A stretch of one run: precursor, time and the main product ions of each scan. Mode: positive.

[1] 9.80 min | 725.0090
'87.0462','100'
'88.0508','9'
'117.0954','14'
'145.0902','13'
'175.1344','9'
'200.1265','9'
'203.1314','30'
'233.1819','11'
'319.2208','10'
'417.2549','11'

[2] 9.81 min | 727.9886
'87.0463','28'
'203.1307','6'
'704.4783','3'
'704.9788','4'
'724.8226','7'
'725.1647','7'
'725.5071','11'
'725.8425','9'
'726.1705','4'
'727.9901','100'

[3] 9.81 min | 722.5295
'87.0463','100'
'117.0947','15'
'157.1258','11'
'175.1373','11'
'203.1318','35'
'417.2522','12'
'475.2989','11'
'538.5273','12'
'539.5298','23'
'557.5438','11'

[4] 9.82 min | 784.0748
'117.0932','100'
'157.1260','37'
'175.1367','77'
'186.1297','46'
'226.9601','39'
'233.1830','48'
'255.1638','33'
'291.2263','34'
'313.2047','39'
'447.3075','34'

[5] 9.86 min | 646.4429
'81.0347','5'
'90.9763','3'
'157.1279','11'
'158.1313','4'
'215.1699','4'
'302.8347','3'
'371.2437','3'
'623.4329','4'
'643.4514','3'
'646.4428','100'

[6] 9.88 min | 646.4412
'99.0839','3'
'157.1272','9'
'206.1481','2'
'215.1691','3'
'353.2344','4'
'371.2499','6'
'487.3379','3'
'623.4364','3'
'643.4521','3'
'646.4416','100'

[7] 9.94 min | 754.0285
'87.0459','100'
'88.0492','11'
'117.0956','11'
'145.0882','9'
'157.1288','9'
'200.1275','12'
'203.1321','45'
'261.1747','17'
'417.2523','10'
'734.0018','15'

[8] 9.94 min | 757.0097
'87.0463','29'
'88.0509','3'
'145.0898','2'
'200.1261','6'
'203.1326','5'
'216.9258','3'
'261.1761','4'
'319.2175','2'
'733.5071','4'
'757.0088','100'

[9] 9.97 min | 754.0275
'87.0458','100'
'117.0945','12'
'145.0889','14'
'175.1383','14'
'200.1262','18'
'203.1329','44'
'261.1768','8'
'399.2386','8'
'417.2559','8'
'733.5061','8'

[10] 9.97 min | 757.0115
'87.0461','21'
'145.0899','4'
'200.1254','3'
'203.1320','7'
'261.1770','3'
'415.3192','3'
'733.5016','3'
'734.0096','3'
'754.5339','3'
'757.0074','100'

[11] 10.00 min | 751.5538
'87.0458','100'
'99.0833','7'
'117.0926','12'
'145.0888','9'
'200.1276','9'
'203.1313','28'
'233.1821','9'
'261.1738','9'
'415.3236','8'
'417.2553','7'

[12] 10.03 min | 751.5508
'87.0464','100'
'145.0879','9'
'175.1378','15'
'203.1324','25'
'229.1481','8'
'233.1775','8'
'341.1978','9'
'417.2561','11'
'725.8382','8'
'733.5143','8'

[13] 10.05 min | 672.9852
'99.0812','32'
'117.0950','21'
'157.1264','100'
'215.1694','23'
'415.3167','17'
'652.4535','41'
'669.4446','60'
'669.9399','84'
'670.4449','51'
'671.4595','21'

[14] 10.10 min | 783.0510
'87.0458','100'
'88.0514','8'
'117.0935','16'
'145.0919','13'
'175.1372','10'
'200.1282','16'
'203.1328','32'
'233.1813','13'
'261.1754','19'
'783.0479','7'

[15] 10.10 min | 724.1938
'87.0464','100'
'108.0880','30'
'117.0948','29'
'200.1263','44'
'226.9587','43'
'233.1791','31'
'447.2933','49'
'467.3237','35'
'505.3539','34'
'621.4201','36'

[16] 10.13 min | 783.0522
'87.0459','100'
'117.0949','14'
'145.0900','11'
'175.1366','12'
'200.1267','13'
'203.1328','32'
'229.1491','7'
'233.1830','6'
'261.1764','11'
'417.2526','6'

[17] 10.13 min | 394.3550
'90.9785','8'
'134.1004','8'
'135.1038','2'
'158.9666','5'
'322.2614','12'
'323.2637','4'
'394.3541','100'

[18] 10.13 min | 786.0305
'87.0464','22'
'145.0893','3'
'200.1251','6'
'203.1327','7'
'229.1478','3'
'261.1746','5'
'475.2963','2'
'783.0521','2'
'783.5568','2'
'786.0305','100'

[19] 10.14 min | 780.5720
'87.0464','100'
'117.0942','12'
'145.0901','8'
'175.1363','8'
'200.1266','14'
'203.1318','28'
'229.1480','9'
'261.1756','17'
'417.2509','9'
'762.5240','7'

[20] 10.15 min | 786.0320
'87.0463','32'
'145.0896','3'
'200.1269','5'
'203.1324','9'
'261.1745','3'
'341.2003','3'
'417.2560','3'
'533.3371','3'
'762.5234','4'
'786.0301','100'

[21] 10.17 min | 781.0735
'87.0462','100'
'88.0508','9'
'117.0941','14'
'145.0904','12'
'175.1338','8'
'200.1286','10'
'203.1329','29'
'261.1760','12'
'319.2206','10'
'475.2917','8'

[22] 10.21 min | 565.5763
'226.9570','17'
'281.3009','16'
'282.2852','86'
'283.2895','16'
'299.3123','27'
'309.3343','12'
'310.3172','100'
'311.3199','14'
'327.3444','28'
'429.3419','13'

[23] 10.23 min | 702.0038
'117.0949','41'
'157.1256','96'
'226.9592','49'
'429.3371','95'
'430.3435','34'
'681.4686','26'
'698.4644','96'
'698.9655','100'
'699.4702','54'
'699.9722','32'

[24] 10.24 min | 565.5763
'226.9580','14'
'282.2846','83'
'283.2892','19'
'299.3107','26'
'309.3325','16'
'310.3172','100'
'311.3199','20'
'327.3441','25'
'429.3408','38'
'430.3454','15'

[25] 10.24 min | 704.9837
'87.0462','6'
'99.0798','5'
'157.1272','16'
'158.9699','5'
'226.9571','15'
'429.3015','6'
'429.3443','14'
'430.3403','8'
'681.4774','6'
'704.9836','100'

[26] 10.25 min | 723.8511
'87.0461','100'
'175.1384','56'
'186.1265','64'
'203.1361','73'
'409.2750','56'
'438.2964','71'
'467.3221','59'
'505.3425','61'
'679.4661','64'
'720.5096','60'

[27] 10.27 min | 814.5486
'87.0461','24'
'117.0936','2'
'145.0891','4'
'200.1249','5'
'203.1336','9'
'229.1480','3'
'261.1760','6'
'319.2194','2'
'812.5779','3'
'814.5500','100'

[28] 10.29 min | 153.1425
'96.0838','11'
'98.0868','6'
'111.0931','9'
'125.1101','15'
'137.1077','4'
'153.1417','100'

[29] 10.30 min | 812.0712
'87.0459','100'
'117.0936','19'
'145.0906','16'
'175.1355','14'
'200.1246','12'
'203.1321','29'
'233.1810','10'
'261.1782','17'
'417.2483','11'
'812.0730','8'

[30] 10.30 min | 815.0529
'87.0458','25'
'145.0892','3'
'200.1252','6'
'203.1328','10'
'229.1458','2'
'341.1987','2'
'417.2521','3'
'812.0745','3'
'812.5715','3'
'815.0525','100'

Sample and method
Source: Mus musculus
Instrument: maXis
Preparation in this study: C18 reversed-phase UHPLC, Bruker maXis Impact QTOF, positive polarity LC-MS/MS.
Sample: method: C18 reversed-phase UHPLC, positive mode, maXis Impact
Project: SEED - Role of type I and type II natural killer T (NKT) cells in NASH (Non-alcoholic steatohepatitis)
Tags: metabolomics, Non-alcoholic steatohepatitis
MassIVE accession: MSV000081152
